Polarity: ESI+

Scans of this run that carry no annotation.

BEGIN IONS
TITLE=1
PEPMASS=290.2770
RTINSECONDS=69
88.0801 999
89.0809 84
91.0576 111
118.0684 83
118.0908 161
119.0808 157
130.0692 156
131.0762 69
242.2559 590
243.2595 74
END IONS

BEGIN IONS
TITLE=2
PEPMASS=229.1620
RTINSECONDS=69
70.0692 376
91.0634 213
98.1009 115
115.0594 116
118.0682 170
125.0768 999
130.0715 289
153.0966 203
181.1013 655
183.1030 136
END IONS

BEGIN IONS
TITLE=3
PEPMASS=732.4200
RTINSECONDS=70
70.0685 392
84.0479 341
86.0995 191
102.0594 306
115.0911 999
136.0803 804
226.1241 657
249.1693 278
264.1458 191
634.3238 165
END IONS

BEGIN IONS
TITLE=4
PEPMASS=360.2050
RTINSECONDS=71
70.0693 999
91.0578 341
95.0900 229
102.0540 229
106.0532 775
109.1046 190
110.1019 302
120.0720 457
144.0855 278
153.9960 255
END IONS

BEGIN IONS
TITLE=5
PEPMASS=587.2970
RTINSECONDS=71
203.0581 134
217.1297 51
229.1576 38
243.1089 67
313.1842 103
407.2310 442
408.2343 76
409.2448 154
421.1596 121
587.2999 999
END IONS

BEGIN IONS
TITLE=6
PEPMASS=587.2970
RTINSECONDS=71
142.1302 69
183.1572 78
203.0575 146
313.1870 96
407.2318 417
408.2357 114
409.2346 67
421.1578 178
569.2760 59
587.2997 999
END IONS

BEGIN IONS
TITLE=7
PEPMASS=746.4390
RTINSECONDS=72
70.0687 348
84.0489 428
84.0846 428
86.1006 205
102.0587 413
115.0915 401
129.1069 623
136.0806 999
226.1259 685
249.1646 214
END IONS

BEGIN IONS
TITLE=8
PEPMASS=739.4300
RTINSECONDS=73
70.0687 279
84.0484 312
102.0586 379
115.0910 891
136.0806 999
226.1254 606
231.1021 155
247.1148 165
249.1663 228
268.2700 183
END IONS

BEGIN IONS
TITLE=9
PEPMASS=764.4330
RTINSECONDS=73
70.0690 426
84.0478 958
84.0848 816
102.0606 985
129.1074 999
136.0800 806
140.1128 384
185.1339 551
226.1268 568
482.2541 309
END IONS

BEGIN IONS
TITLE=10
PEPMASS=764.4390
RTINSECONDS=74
70.0702 291
84.0483 539
84.0853 564
102.0595 887
115.0928 309
129.1067 999
136.0809 783
140.1115 258
226.1250 349
254.2523 258
END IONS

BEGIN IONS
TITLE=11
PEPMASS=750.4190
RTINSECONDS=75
70.0700 198
84.0483 663
86.1000 312
102.0602 781
115.0901 999
129.1074 171
136.0807 821
226.1266 342
454.2216 230
604.3530 167
END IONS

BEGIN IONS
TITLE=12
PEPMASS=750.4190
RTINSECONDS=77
70.0688 664
84.0478 541
102.0607 835
115.0909 999
116.0950 250
136.0820 558
226.1286 221
454.2127 230
567.3059 324
730.3644 215
END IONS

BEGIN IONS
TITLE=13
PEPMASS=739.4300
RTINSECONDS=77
70.0686 365
84.0486 323
86.0999 235
102.0595 339
115.0912 936
136.0806 999
226.1256 668
247.1171 140
249.1681 243
268.2725 247
END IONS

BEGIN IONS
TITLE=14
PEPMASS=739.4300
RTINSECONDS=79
70.0685 371
84.0483 335
86.1012 252
102.0592 446
115.0912 523
136.0800 999
226.1243 631
247.1154 256
249.1673 249
268.2719 181
END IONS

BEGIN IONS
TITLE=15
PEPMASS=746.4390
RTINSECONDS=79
70.0686 495
84.0492 394
86.0994 263
102.0587 424
115.0915 999
136.0814 798
226.1268 949
231.1046 251
249.1679 236
389.1937 302
END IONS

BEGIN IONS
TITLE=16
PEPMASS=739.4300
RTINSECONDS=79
70.0694 215
84.0477 326
86.0991 167
102.0593 292
115.0905 999
136.0811 820
226.1249 571
244.1360 123
247.1161 217
260.1474 118
END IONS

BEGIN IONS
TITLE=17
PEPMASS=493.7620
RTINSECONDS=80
107.0535 400
122.0310 162
125.0771 166
130.0695 236
136.0807 848
143.0873 326
167.9870 267
184.2146 999
216.0741 230
310.1249 164
END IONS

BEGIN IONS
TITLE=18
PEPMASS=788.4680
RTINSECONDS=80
70.0691 229
115.0909 320
136.0812 337
153.1440 189
154.1276 518
198.1297 130
199.1501 999
200.1521 142
226.1269 356
310.1855 135
END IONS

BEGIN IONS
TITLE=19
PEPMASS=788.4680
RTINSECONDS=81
70.0687 224
84.0487 116
84.0855 113
115.0913 302
136.0807 332
153.1451 160
154.1273 639
198.1306 146
199.1507 999
226.1273 353
END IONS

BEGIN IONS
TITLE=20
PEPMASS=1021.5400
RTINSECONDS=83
136.0801 750
184.2142 999
199.0796 272
275.1147 364
278.1281 409
327.2766 345
340.2671 320
365.1562 270
378.2813 334
396.3029 384
END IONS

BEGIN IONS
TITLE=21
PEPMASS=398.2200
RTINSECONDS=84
97.0802 320
109.0803 36
118.0691 283
142.0705 38
144.0864 90
146.0658 390
147.0696 43
188.0778 65
211.1515 999
212.1546 112
END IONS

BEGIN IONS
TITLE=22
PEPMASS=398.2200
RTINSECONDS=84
97.0801 293
109.0813 43
118.0699 291
143.0797 44
144.0858 118
146.0652 448
188.0768 65
211.1513 999
212.1546 99
END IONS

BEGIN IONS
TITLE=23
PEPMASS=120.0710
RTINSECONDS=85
65.0434 40
77.0431 999
78.0468 43
91.0589 326
93.0684 42
102.0520 53
103.0592 183
104.0604 66
117.0631 47
END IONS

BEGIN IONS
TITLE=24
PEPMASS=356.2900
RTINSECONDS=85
74.0644 959
79.0586 147
81.0733 272
84.0457 189
91.0586 303
93.0728 289
95.0890 244
102.0595 999
120.0706 890
130.0634 157
END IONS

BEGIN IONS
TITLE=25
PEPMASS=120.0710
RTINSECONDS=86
77.0428 999
78.0471 141
80.0553 47
91.0599 308
92.0578 78
103.0606 360
END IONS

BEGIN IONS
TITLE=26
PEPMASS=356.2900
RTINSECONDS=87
74.0628 772
79.0589 297
81.0740 302
84.0499 243
86.1019 191
93.0731 278
95.0911 213
102.0582 999
120.0694 835
209.8748 270
END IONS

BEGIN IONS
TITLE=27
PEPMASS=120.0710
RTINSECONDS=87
77.0426 999
78.0420 77
78.0493 83
91.0583 439
103.0572 648
117.0611 37
END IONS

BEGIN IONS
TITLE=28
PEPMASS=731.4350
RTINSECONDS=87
70.0691 213
84.0483 447
84.0856 715
86.1003 160
102.0586 498
115.0910 454
129.1069 607
136.0807 999
226.1261 515
249.1700 258
END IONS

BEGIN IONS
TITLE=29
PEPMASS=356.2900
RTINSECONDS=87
74.0640 999
84.0456 268
93.0723 409
95.0917 284
97.1038 286
102.0594 962
103.0618 378
120.0687 375
121.0818 185
130.0701 237
END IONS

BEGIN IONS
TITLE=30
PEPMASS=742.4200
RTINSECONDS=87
84.0496 608
84.0838 509
102.0601 985
115.0913 263
129.1070 999
136.0812 718
217.1362 198
454.2229 478
515.2946 192
567.3102 186
END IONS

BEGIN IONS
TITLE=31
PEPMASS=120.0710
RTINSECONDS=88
77.0421 999
78.0465 44
91.0587 291
92.0633 61
93.0592 33
102.0496 139
103.0583 558
103.1047 33
END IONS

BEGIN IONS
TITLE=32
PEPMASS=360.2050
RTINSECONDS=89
97.0788 999
103.0588 698
130.0710 291
131.0542 319
157.0947 231
186.0978 279
200.1161 254
211.1536 267
228.1087 273
245.1362 321
END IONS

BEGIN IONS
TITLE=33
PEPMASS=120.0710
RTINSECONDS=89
77.0427 999
77.0805 37
78.0379 258
78.0469 115
78.0507 69
91.0586 612
92.0633 52
102.0461 266
103.0584 298
118.0643 40
END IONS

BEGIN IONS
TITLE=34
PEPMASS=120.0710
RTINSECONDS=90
61.0123 42
65.0422 42
75.0219 61
77.0435 999
91.0580 577
94.0708 68
102.0502 84
103.0573 356
106.0769 47
118.0679 92
END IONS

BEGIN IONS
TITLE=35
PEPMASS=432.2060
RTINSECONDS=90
97.0804 329
103.0579 131
118.0692 282
131.0528 60
144.0856 115
146.0652 479
147.0683 39
188.0768 96
245.1363 999
246.1393 163
END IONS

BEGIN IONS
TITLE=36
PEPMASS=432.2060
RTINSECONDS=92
97.0800 268
103.0577 118
118.0691 229
144.0861 116
146.0655 337
170.0666 46
188.0753 88
245.1358 999
246.1403 114
285.1500 63
END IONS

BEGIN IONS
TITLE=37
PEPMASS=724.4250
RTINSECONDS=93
70.0690 358
84.0474 281
86.1012 156
102.0585 319
115.0911 947
136.0803 999
198.1285 154
226.1260 616
249.1659 235
645.4348 158
END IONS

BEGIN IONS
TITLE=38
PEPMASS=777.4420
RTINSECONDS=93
84.0474 463
84.0843 446
102.0592 638
136.0807 494
153.1418 212
154.1285 999
199.1510 492
593.8040 378
594.3059 354
777.4435 357
END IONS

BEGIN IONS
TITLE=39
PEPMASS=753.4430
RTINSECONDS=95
84.0470 513
84.0850 621
86.1009 343
102.0597 498
115.0914 514
129.1075 598
136.0800 999
226.1268 554
249.1690 308
389.1986 270
END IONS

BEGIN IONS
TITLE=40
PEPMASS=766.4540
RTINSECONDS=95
70.0686 214
84.0495 245
84.0866 262
86.1002 161
115.0916 410
129.1044 143
136.0798 599
154.1295 556
199.1516 999
226.1261 245
END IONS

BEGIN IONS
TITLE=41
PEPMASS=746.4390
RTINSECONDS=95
70.0690 350
84.0486 371
86.1015 240
101.0746 201
102.0603 413
115.0917 963
136.0805 999
226.1259 897
247.1172 252
249.1663 219
END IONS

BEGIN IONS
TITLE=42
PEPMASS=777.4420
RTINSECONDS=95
84.0480 549
84.0851 334
102.0586 963
136.0811 841
154.1284 999
199.1506 453
454.2121 343
593.8022 314
730.3827 297
777.4344 410
END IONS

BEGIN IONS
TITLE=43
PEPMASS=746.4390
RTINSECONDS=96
70.0686 347
84.0486 381
86.0998 205
102.0588 375
115.0908 981
136.0808 999
226.1263 773
249.1669 226
255.1206 187
282.2879 203
END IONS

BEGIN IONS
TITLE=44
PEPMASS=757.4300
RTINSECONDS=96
70.0694 240
84.0482 442
86.0986 203
102.0600 654
115.0907 999
136.0796 506
140.1129 256
185.1360 425
226.1259 328
567.2988 245
END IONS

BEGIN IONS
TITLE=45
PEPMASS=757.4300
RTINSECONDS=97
70.0684 282
84.0483 607
102.0601 701
115.0917 999
136.0806 561
140.1123 351
185.1344 829
226.1252 343
282.2880 156
567.2982 261
END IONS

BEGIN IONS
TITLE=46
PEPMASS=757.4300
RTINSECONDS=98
70.0689 272
84.0475 580
102.0591 485
115.0910 639
136.0813 500
140.1126 495
185.1348 999
226.1231 241
344.1720 117
567.3047 122
END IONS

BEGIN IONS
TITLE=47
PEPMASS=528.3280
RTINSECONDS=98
119.0553 78
147.0643 85
209.1308 85
366.2707 663
409.2949 96
438.3010 434
439.2773 125
457.2888 714
458.2974 118
528.3323 999
END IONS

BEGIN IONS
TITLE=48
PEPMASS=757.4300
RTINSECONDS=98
70.0683 210
84.0486 413
102.0598 378
115.0910 570
136.0805 501
140.1118 600
185.1345 999
186.1381 142
226.1277 269
534.4091 146
END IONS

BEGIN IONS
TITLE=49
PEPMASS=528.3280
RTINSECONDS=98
107.0552 175
251.1194 180
279.0960 119
348.2572 207
366.2411 124
366.2701 273
457.2893 587
458.2942 248
482.1681 126
528.3226 999
END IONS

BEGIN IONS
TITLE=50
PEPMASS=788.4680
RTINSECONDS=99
70.0688 138
84.0488 100
84.0854 107
102.0587 99
115.0911 234
136.0800 406
154.1284 480
199.1504 999
226.1259 266
310.1864 115
END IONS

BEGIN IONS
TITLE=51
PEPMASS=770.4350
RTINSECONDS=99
84.0480 371
102.0594 528
136.0811 355
140.1121 719
185.1349 999
454.2183 189
543.2681 133
543.7559 104
567.3011 230
730.3652 115
END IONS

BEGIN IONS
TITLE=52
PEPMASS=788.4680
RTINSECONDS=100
70.0687 188
84.0850 99
86.1002 97
115.0913 286
136.0806 404
153.1437 118
154.1276 634
199.1503 999
226.1257 371
310.1855 97
END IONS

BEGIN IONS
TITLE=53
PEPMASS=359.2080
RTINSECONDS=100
97.0804 659
103.0579 506
107.0534 163
109.0810 160
131.0542 99
153.0724 105
211.1511 999
212.1559 103
245.1363 234
359.2061 798
END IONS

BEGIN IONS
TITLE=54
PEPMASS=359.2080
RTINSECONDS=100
79.0589 119
97.0802 615
103.0585 585
107.0529 138
109.0817 159
153.0701 97
211.1511 999
212.1576 75
245.1366 247
359.2065 952
END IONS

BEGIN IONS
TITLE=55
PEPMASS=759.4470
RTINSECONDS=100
70.0685 119
102.0592 83
115.0899 174
136.0811 404
140.1123 463
185.1351 999
186.1372 115
226.1253 183
296.1715 85
534.4011 112
END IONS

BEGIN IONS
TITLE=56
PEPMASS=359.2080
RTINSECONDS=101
79.0579 113
97.0802 611
103.0585 480
107.0533 172
109.0800 170
153.0717 90
211.1510 999
212.1550 102
245.1362 236
359.2065 817
END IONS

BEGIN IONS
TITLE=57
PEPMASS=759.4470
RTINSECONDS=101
70.0688 182
84.0506 144
86.1009 189
115.0907 248
136.0787 445
140.1122 651
141.1124 104
185.1339 999
226.1241 234
534.3996 174
END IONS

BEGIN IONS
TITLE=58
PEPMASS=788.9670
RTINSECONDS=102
70.0693 214
84.0463 165
84.0849 140
115.0913 384
119.0540 130
136.0813 437
153.1436 180
154.1269 603
199.1508 999
226.1244 363
END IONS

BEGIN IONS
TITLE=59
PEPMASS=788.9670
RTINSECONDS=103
70.0687 231
86.1009 178
115.0923 274
136.0805 588
153.1443 150
154.1277 525
198.1277 126
199.1506 999
226.1239 365
310.1810 150
END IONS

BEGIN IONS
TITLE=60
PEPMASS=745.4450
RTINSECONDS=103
84.0832 437
102.0583 918
115.0914 660
129.1074 762
136.0811 999
198.1300 385
226.1269 836
247.1147 351
249.1648 448
255.1198 793
END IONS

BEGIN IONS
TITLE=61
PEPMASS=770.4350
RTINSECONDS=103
70.0702 229
84.0504 291
102.0603 679
115.0903 283
140.1115 779
185.1354 999
543.7560 276
567.2959 202
568.3190 247
730.3584 532
END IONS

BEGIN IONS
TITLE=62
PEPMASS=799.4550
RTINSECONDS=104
84.0480 656
84.0849 360
102.0585 851
136.0825 348
154.1290 999
199.1497 469
454.2168 181
593.8099 517
594.3098 287
799.4556 577
END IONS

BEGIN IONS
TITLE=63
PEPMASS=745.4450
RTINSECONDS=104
84.0489 565
84.0858 730
102.0600 505
115.0914 600
129.1085 411
136.0814 946
199.1287 410
226.1232 995
249.1711 432
255.1205 999
END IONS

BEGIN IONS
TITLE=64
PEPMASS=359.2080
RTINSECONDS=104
79.0580 94
97.0801 631
103.0584 510
107.0534 165
109.0811 125
153.0719 78
211.1506 999
212.1533 130
245.1368 169
359.2070 837
END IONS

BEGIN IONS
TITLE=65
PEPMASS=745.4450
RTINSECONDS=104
70.0671 765
84.0495 999
84.0844 712
102.0572 562
115.0892 924
136.0825 956
226.1283 625
255.1156 984
471.2487 452
522.2936 484
END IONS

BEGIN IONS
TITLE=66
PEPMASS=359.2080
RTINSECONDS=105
79.0580 91
97.0804 601
103.0587 513
107.0548 204
109.0804 114
131.0535 75
153.0723 99
211.1511 983
245.1378 227
359.2071 999
END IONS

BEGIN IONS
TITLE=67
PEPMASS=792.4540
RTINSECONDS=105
84.0487 435
102.0592 652
136.0811 337
139.1279 110
140.1129 531
185.1355 999
226.1306 109
567.3105 181
579.2795 108
792.4481 154
END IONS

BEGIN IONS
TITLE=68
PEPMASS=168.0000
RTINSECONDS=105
77.0456 180
80.0526 114
92.0588 134
108.0084 165
109.0165 200
115.0615 261
124.0211 125
135.0188 999
136.0230 349
167.9981 102
END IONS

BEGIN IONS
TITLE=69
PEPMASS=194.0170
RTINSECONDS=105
107.0538 402
108.0088 695
109.0173 229
122.0097 386
123.0144 334
135.0944 257
152.1053 229
165.9847 999
166.9872 370
194.0179 425
END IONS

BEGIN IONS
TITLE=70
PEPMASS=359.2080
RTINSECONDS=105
79.0599 91
97.0804 635
103.0588 556
107.0548 197
109.0810 126
153.0742 73
211.1524 999
212.1545 120
245.1354 212
359.2079 887
END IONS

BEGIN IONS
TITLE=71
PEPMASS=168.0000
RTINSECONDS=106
77.0389 243
91.0418 140
104.0651 188
108.0081 130
109.0152 447
115.0539 174
124.0279 320
135.0195 999
136.0260 437
167.9995 158
END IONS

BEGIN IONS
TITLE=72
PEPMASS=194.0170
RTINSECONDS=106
108.0076 879
109.0829 297
122.0084 737
135.0166 353
136.0283 414
138.9564 452
138.9730 210
165.9843 999
168.0001 312
194.0172 474
END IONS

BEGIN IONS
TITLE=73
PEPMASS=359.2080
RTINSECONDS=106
79.0589 102
97.0801 743
103.0582 671
107.0542 170
109.0817 152
131.0543 111
211.1516 844
212.1544 135
245.1356 382
359.2067 999
END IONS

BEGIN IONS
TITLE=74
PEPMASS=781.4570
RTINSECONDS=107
70.0685 92
84.0488 72
86.1010 91
115.0900 200
136.0805 313
140.1118 499
185.1353 999
186.1357 106
226.1278 196
296.1686 82
END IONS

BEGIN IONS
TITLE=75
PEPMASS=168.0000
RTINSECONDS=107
77.0420 120
92.0566 102
109.0125 245
110.0223 258
124.0216 163
124.0332 135
135.0197 999
136.0257 400
137.0150 102
168.0006 190
END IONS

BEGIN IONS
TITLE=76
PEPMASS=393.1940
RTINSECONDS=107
79.0576 103
97.0804 372
103.0585 650
107.0536 195
110.0876 75
131.0538 148
153.0712 98
245.1375 999
246.1386 108
393.1923 689
END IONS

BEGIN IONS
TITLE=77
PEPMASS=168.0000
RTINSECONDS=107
77.0421 172
96.9611 294
98.0633 134
109.0156 251
115.0575 209
124.0279 320
127.0576 136
135.0193 999
136.0259 435
139.0586 169
END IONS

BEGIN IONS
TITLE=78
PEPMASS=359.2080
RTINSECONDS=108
79.0568 143
97.0802 677
103.0582 509
107.0544 167
109.0805 171
130.0706 114
131.0536 102
211.1502 999
245.1338 205
359.2080 776
END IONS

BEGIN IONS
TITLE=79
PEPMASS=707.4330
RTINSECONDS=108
70.0694 448
84.0476 537
86.1002 215
102.0607 358
115.0914 999
141.1080 198
226.1264 668
249.1668 189
254.2574 160
662.4409 143
END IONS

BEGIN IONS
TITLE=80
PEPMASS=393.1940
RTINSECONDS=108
79.0577 102
97.0802 344
103.0584 600
107.0536 220
109.0811 87
131.0540 111
153.0709 130
245.1363 999
246.1415 102
393.1929 699
END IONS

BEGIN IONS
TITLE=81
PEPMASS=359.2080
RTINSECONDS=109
79.0598 161
97.0808 629
103.0587 428
107.0552 118
109.0824 92
153.0725 82
211.1505 999
212.1492 102
245.1354 158
359.2082 652
END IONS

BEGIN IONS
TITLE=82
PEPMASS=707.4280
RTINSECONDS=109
70.0682 355
84.0480 640
86.1024 406
102.0585 440
115.0920 999
141.1082 158
226.1256 656
249.1689 313
570.3489 166
661.4412 190
END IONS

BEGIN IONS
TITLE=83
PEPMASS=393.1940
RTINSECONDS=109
79.0573 100
97.0807 415
103.0587 712
107.0536 210
109.0814 108
131.0546 143
153.0718 115
245.1361 999
246.1387 114
393.1941 822
END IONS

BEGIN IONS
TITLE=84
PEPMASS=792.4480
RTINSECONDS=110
84.0485 367
84.0851 181
102.0595 736
136.0808 620
140.1115 346
185.1346 999
282.2905 154
543.2704 150
587.2975 188
792.4552 167
END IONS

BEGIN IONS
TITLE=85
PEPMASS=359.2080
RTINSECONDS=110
79.0582 189
97.0798 723
103.0591 478
107.0523 202
130.0692 168
131.0525 311
211.1486 999
212.1549 168
245.1354 268
359.2082 859
END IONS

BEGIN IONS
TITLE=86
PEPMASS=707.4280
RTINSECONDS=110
70.0703 428
84.0476 347
86.1018 188
102.0590 192
115.0919 750
190.1302 155
199.1904 130
226.1259 999
237.2329 145
249.1570 131
END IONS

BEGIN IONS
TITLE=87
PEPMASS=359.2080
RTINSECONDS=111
97.0805 638
103.0576 602
107.0532 233
109.0793 170
118.0652 117
130.0687 269
131.0534 164
211.1506 999
245.1368 198
359.2088 916
END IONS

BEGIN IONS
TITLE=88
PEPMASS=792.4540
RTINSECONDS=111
70.0667 303
84.0495 501
102.0587 999
115.0881 406
136.0820 821
140.1134 486
154.1292 439
185.1344 671
199.1516 291
607.8233 303
END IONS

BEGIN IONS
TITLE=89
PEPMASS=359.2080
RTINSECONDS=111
91.0613 126
97.0807 554
103.0580 676
109.0817 190
130.0719 200
153.0713 200
199.1279 117
211.1525 999
245.1373 259
359.2071 859
END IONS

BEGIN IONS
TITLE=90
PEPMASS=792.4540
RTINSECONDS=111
84.0485 879
84.0826 550
102.0588 999
136.0822 801
154.1262 921
185.1331 495
199.1524 374
607.8251 710
608.3255 378
792.4573 669
END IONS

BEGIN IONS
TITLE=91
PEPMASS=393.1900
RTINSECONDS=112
77.0430 153
97.0810 500
103.0585 635
107.0537 255
109.0795 113
110.0892 101
131.0544 259
153.0751 167
245.1373 999
393.1921 579
END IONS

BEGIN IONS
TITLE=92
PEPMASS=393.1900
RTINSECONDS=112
79.0590 151
97.0803 427
103.0587 803
107.0537 506
109.0800 160
131.0562 217
153.0734 142
245.1358 999
246.1413 140
393.1920 914
END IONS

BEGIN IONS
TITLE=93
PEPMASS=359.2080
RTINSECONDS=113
79.0575 243
97.0786 789
103.0591 465
109.0775 241
130.0688 295
131.0545 207
158.0993 263
211.1521 999
245.1422 301
359.2046 954
END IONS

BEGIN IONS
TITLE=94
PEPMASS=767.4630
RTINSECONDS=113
115.0908 192
129.1077 495
136.0809 612
198.1299 170
226.1259 999
231.1052 161
247.1136 162
249.1668 290
389.1914 192
620.3213 190
END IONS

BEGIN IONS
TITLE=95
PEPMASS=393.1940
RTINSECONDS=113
77.0431 102
79.0569 92
97.0809 312
103.0594 599
107.0541 205
109.0810 102
153.0744 95
245.1367 999
246.1400 194
393.1929 684
END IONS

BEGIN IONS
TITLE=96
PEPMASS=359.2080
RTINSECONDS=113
97.0811 529
103.0595 510
107.0536 352
109.0848 377
130.0704 221
153.0736 224
185.0810 186
211.1525 999
245.1389 247
359.2093 809
END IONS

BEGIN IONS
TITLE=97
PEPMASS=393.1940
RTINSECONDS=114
79.0574 122
97.0799 425
103.0590 569
107.0543 289
131.0524 164
153.0736 104
245.1364 999
246.1399 164
257.1355 105
393.1902 719
END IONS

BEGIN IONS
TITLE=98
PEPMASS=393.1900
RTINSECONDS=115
79.0590 131
97.0804 591
103.0574 775
107.0536 328
109.0801 105
125.0765 101
131.0561 111
153.0732 141
245.1369 999
246.1377 216
END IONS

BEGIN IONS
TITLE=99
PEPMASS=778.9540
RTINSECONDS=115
70.0691 519
84.0490 975
84.0855 719
102.0602 823
115.0913 469
129.1070 999
136.0817 847
154.1299 406
199.1519 516
226.1247 538
END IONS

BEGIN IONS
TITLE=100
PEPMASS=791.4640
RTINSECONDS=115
84.0489 751
84.0860 498
102.0588 999
115.0896 644
140.1134 494
154.1251 842
199.1502 467
607.8232 860
608.3222 423
791.4540 406
END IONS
